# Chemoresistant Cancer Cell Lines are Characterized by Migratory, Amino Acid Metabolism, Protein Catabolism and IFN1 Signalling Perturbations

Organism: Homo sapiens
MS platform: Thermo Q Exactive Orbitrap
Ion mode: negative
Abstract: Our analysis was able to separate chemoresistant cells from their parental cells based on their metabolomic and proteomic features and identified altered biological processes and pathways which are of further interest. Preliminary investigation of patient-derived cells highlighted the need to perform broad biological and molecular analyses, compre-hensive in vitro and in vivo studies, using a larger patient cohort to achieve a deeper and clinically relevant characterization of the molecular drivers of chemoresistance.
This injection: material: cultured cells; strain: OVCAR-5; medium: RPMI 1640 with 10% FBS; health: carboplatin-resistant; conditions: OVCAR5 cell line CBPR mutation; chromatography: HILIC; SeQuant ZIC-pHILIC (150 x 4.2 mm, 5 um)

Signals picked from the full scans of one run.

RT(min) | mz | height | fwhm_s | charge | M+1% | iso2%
21.28 | 90.971 | 4.7e5 | 12 | - | - | -
21.29 | 100.985 | 9.2e5 | 7 | - | - | -
21.36 | 96.969 | 2.1e6 | 9 | - | - | -
21.44 | 100.985 | 9.2e5 | 7 | - | - | -
21.51 | 90.971 | 4.2e5 | 7 | - | - | -
21.53 | 100.985 | 9.2e5 | 55 | - | - | -
21.54 | 158.944 | 2.5e5 | 145 | - | - | -
21.69 | 96.969 | 2.4e6 | 20 | - | - | -
21.75 | 96.969 | 2.5e6 | 4 | - | - | -
21.91 | 94.980 | 1.8e6 | 102 | - | - | -
21.92 | 145.098 | 2.6e6 | 14 | 1 | 6 | -
21.92 | 105.936 | 8.6e5 | 25 | - | - | -
21.92 | 242.996 | 2.6e5 | 15 | - | - | -
21.94 | 514.327 | 2.9e5 | 17 | 1 | 26 | -
21.94 | 265.057 | 2.7e5 | 14 | - | - | -
22.05 | 90.971 | 4.3e5 | 14 | - | - | -
22.09 | 105.936 | 7.0e5 | 5 | - | - | -
22.17 | 90.971 | 3.8e5 | 13 | - | - | -
22.27 | 194.946 | 3.0e5 | 87 | - | - | -
22.33 | 105.936 | 7.2e5 | 4 | - | - | -
22.42 | 216.928 | 2.4e5 | 112 | - | - | -
22.44 | 90.971 | 4.1e5 | 9 | - | - | -
22.46 | 105.936 | 7.7e5 | 9 | - | - | -
22.49 | 100.985 | 7.3e5 | 14 | - | - | -
22.57 | 105.936 | 7.1e5 | 5 | - | - | -
22.58 | 90.971 | 3.6e5 | 5 | - | - | -
22.68 | 90.971 | 4.3e5 | 6 | - | - | -
22.69 | 100.985 | 7.2e5 | 71 | - | - | -
22.76 | 153.067 | 2.5e5 | 47 | 1 | 9 | -
22.88 | 105.936 | 7.2e5 | 16 | - | - | -
22.88 | 90.971 | 4.0e5 | 11 | - | - | -
23.04 | 90.971 | 3.8e5 | 16 | - | - | -
23.04 | 172.958 | 2.6e5 | 51 | - | - | -
23.06 | 96.969 | 2.4e6 | 4 | - | - | -
23.09 | 293.063 | 3.7e5 | 36 | - | - | -
23.15 | 105.936 | 7.2e5 | 16 | - | - | -
23.16 | 173.116 | 3.0e5 | 21 | - | - | -
23.19 | 195.086 | 9.0e5 | 29 | - | - | -
23.19 | 271.081 | 7.8e5 | 31 | 1 | 9 | -
23.21 | 96.969 | 2.5e6 | 9 | - | - | -
23.21 | 347.215 | 1.5e6 | 19 | 1 | 15 | -
23.21 | 521.326 | 5.8e5 | 16 | 1 | 24 | -
23.21 | 174.101 | 5.0e5 | 22 | - | - | -
23.21 | 619.303 | 2.4e5 | 18 | 1 | 37 | -
23.23 | 253.028 | 3.4e5 | 31 | 1 | 8 | -
23.24 | 183.112 | 5.8e5 | 23 | - | - | -
23.24 | 156.078 | 2.9e5 | 22 | - | - | -
23.24 | 173.088 | 2.9e5 | 22 | - | - | -
23.26 | 369.198 | 6.2e5 | 22 | - | - | -
23.26 | 229.062 | 3.0e5 | 29 | - | - | -
23.26 | 257.086 | 2.4e5 | 32 | - | - | -
23.29 | 96.969 | 2.4e6 | 13 | - | - | -
23.29 | 94.993 | 3.7e5 | 11 | - | - | -
23.30 | 445.192 | 3.1e5 | 24 | 1 | 16 | -
23.46 | 90.971 | 3.9e5 | 19 | - | - | -
23.65 | 96.969 | 2.3e6 | 7 | - | - | -
23.74 | 90.971 | 3.9e5 | 7 | - | - | -
23.82 | 96.969 | 2.3e6 | 31 | - | - | -
23.82 | 236.759 | 1.2e6 | 187 | - | - | -
23.82 | 216.795 | 3.9e5 | 148 | - | - | -
23.84 | 214.798 | 6.6e5 | 142 | - | - | -
23.87 | 100.985 | 6.6e5 | 20 | - | - | -
23.87 | 94.993 | 4.8e5 | 40 | - | - | -
23.95 | 212.800 | 4.5e5 | 139 | - | - | -
23.96 | 105.936 | 6.3e5 | 48 | - | - | -
24.21 | 94.993 | 5.2e5 | 26 | - | - | -
24.21 | 334.657 | 3.1e5 | 148 | - | - | -
24.28 | 238.756 | 2.3e5 | 183 | - | - | -
24.36 | 90.971 | 3.9e5 | 9 | - | - | -
24.50 | 96.969 | 2.1e6 | 20 | - | - | -
24.53 | 230.766 | 2.5e6 | 192 | - | - | -
24.53 | 330.662 | 4.1e5 | 168 | - | - | -
24.62 | 100.985 | 6.2e5 | 31 | - | - | -
24.69 | 94.993 | 5.6e5 | 122 | - | - | -
24.69 | 332.660 | 4.6e5 | 152 | - | - | -
24.70 | 96.969 | 2.0e6 | 23 | - | - | -
24.74 | 105.936 | 5.5e5 | 13 | - | - | -
24.75 | 90.971 | 4.4e5 | 23 | - | - | -
25.31 | 90.971 | 4.2e5 | 17 | - | - | -
25.35 | 105.936 | 4.6e5 | 6 | - | - | -
25.53 | 90.971 | 4.7e5 | 44 | - | - | -
25.55 | 105.936 | 4.7e5 | 4 | - | - | -
25.56 | 100.985 | 5.9e5 | 25 | - | - | -
25.86 | 118.933 | 6.3e5 | 226 | - | - | -
25.90 | 100.985 | 5.9e5 | 27 | - | - | -
26.12 | 105.936 | 5.2e5 | 30 | - | - | -
26.42 | 105.936 | 5.1e5 | 7 | - | - | -
26.44 | 100.985 | 5.7e5 | 25 | - | - | -
26.45 | 90.971 | 4.3e5 | 40 | - | - | -
26.50 | 94.993 | 4.2e5 | 36 | - | - | -
26.53 | 105.936 | 5.0e5 | 17 | - | - | -
26.80 | 105.936 | 5.1e5 | 6 | - | - | -
26.88 | 100.985 | 6.0e5 | 27 | - | - | -
26.96 | 89.024 | 2.6e6 | 5 | - | - | -
26.99 | 174.828 | 1.9e6 | 5 | - | - | -
26.99 | 293.176 | 1.2e6 | 10 | 1 | 20 | -
26.99 | 176.826 | 3.9e5 | 6 | - | - | -
27.01 | 89.024 | 2.6e6 | 5 | - | - | -
27.01 | 310.733 | 2.2e6 | 7 | - | - | -
27.01 | 208.934 | 2.0e6 | 5 | - | - | -
